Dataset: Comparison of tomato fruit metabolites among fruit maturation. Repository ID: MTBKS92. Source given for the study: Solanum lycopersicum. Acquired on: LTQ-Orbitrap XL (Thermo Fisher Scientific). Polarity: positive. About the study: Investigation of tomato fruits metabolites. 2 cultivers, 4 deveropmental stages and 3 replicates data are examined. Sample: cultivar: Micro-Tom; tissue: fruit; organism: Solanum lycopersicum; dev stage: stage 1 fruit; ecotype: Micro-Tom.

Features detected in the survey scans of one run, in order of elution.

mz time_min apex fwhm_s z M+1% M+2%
167.986 97.90 1.1e5 8 - - -
209.013 97.90 1.0e5 8 - - -
354.932 97.90 9.0e4 11 1 26 -
579.311 97.90 8.8e4 9 2 66 -
302.898 97.90 8.7e4 6 - - -
273.917 97.90 8.5e4 4 - - -
137.964 97.90 6.5e4 11 - - -
313.905 97.90 6.4e4 7 1 20 -
112.518 97.90 5.7e4 7 - - -
127.968 97.90 5.6e4 6 - - -
343.924 97.90 5.5e4 6 - - -
187.981 97.90 4.6e4 7 - - -
151.035 97.90 3.8e4 785 - - -
143.959 97.92 3.4e5 6 - - -
289.889 97.92 3.0e5 6 - - -
165.991 97.92 2.4e5 6 - - -
111.522 97.92 2.3e5 6 - - -
100.510 97.92 2.2e5 6 - - -
271.916 97.92 1.8e5 4 - - -
125.972 97.92 1.5e5 6 - - -
115.964 97.92 1.5e5 7 - - -
143.981 97.92 1.4e5 6 - - -
145.954 97.92 1.3e5 6 - - -
181.988 97.92 1.3e5 6 1 9 12
113.017 97.92 1.3e5 6 - - -
124.964 97.92 1.3e5 7 - - -
102.034 97.92 1.2e5 9 - - -
188.979 97.92 1.2e5 6 - - -
140.962 97.92 1.1e5 6 - - -
286.892 97.92 7.7e4 4 - - -
100.957 97.92 7.6e4 6 - - -
138.980 97.92 6.4e4 6 - - -
117.960 97.92 6.4e4 7 - - -
158.986 97.92 6.1e4 7 - - -
559.253 97.92 6.0e4 16 3 67 -
126.960 97.92 5.7e4 6 - - -
187.984 97.92 5.1e4 6 - - -
174.957 97.92 4.4e4 14 - - -
142.984 97.92 4.0e4 6 - - -
570.325 97.92 4.0e4 6 2 80 -
230.890 97.92 4.0e4 4 - - -
181.014 97.92 3.9e4 6 - - -
114.017 97.92 3.8e4 6 - - -
163.991 97.94 4.1e5 10 - - -
287.889 97.94 3.8e5 9 - - -
138.995 97.94 3.6e5 12 - - -
251.939 97.94 1.6e5 7 - - -
195.993 97.94 1.6e5 17 1 10 -
178.991 97.94 1.3e5 18 - - -
169.977 97.94 1.1e5 40 - - -
253.935 97.94 7.1e4 7 - - -
110.008 97.94 6.5e4 14 - - -
205.017 97.94 6.2e4 7 - - -
249.944 97.94 5.6e4 10 - - -
111.984 97.94 5.1e4 40 - - -
328.915 97.94 5.1e4 7 - - -
165.983 97.94 5.1e4 12 - - -
306.892 97.94 4.9e4 10 - - -
233.967 97.94 4.8e4 24 - - -
534.937 97.94 4.5e4 33 3 78 -
285.893 97.94 4.4e4 9 - - -
110.522 97.94 4.2e4 7 - - -
235.962 97.94 4.1e4 6 - - -
246.862 97.94 3.8e4 7 - - -
110.020 97.97 4.2e5 61 1 8 -
122.964 97.97 2.4e5 55 - - -
249.939 97.97 1.9e5 63 - - -
578.311 97.97 9.0e4 40 2 61 -
300.897 97.97 7.8e4 12 - - -
201.976 97.97 5.8e4 12 - - -
128.951 97.99 9.6e4 57 - - -
152.995 97.99 4.0e4 53 - - -
172.956 98.02 2.3e5 18 1 4 34
275.938 98.02 5.8e4 56 - - -
540.612 98.04 1.1e5 36 3 88 -
199.975 98.04 8.0e4 11 - - -
140.951 98.04 4.7e4 17 - - -
419.442 98.07 5.5e4 35 - - -
111.968 98.07 4.1e4 82 - - -
147.971 98.10 6.2e4 28 - - -
173.030 98.13 2.5e5 79 1 6 -
235.185 98.13 4.5e4 13 - - -
192.061 98.15 1.5e5 79 1 10 -
145.035 98.18 1.4e5 65 - - -
545.944 98.18 6.0e4 48 3 81 -
605.249 98.18 4.3e4 53 - - -
541.281 98.18 4.2e4 33 - - -
558.585 98.27 8.5e4 79 3 84 -
419.191 98.33 6.5e4 66 - - -
104.009 98.33 5.5e4 60 - - -
122.019 98.33 5.5e4 62 - - -
102.091 98.50 3.9e5 29 - - -
150.014 98.50 2.0e5 87 - - -
199.029 98.50 1.5e5 76 - - -
247.943 98.50 1.4e5 86 - - -
198.668 98.50 4.2e4 10 - - -
235.175 98.50 3.8e4 36 - - -
235.177 98.70 6.4e4 7 - - -
185.985 99.20 6.9e4 71 - - -
113.964 99.43 3.4e5 32 - - -
195.088 99.52 2.1e5 70 - - -
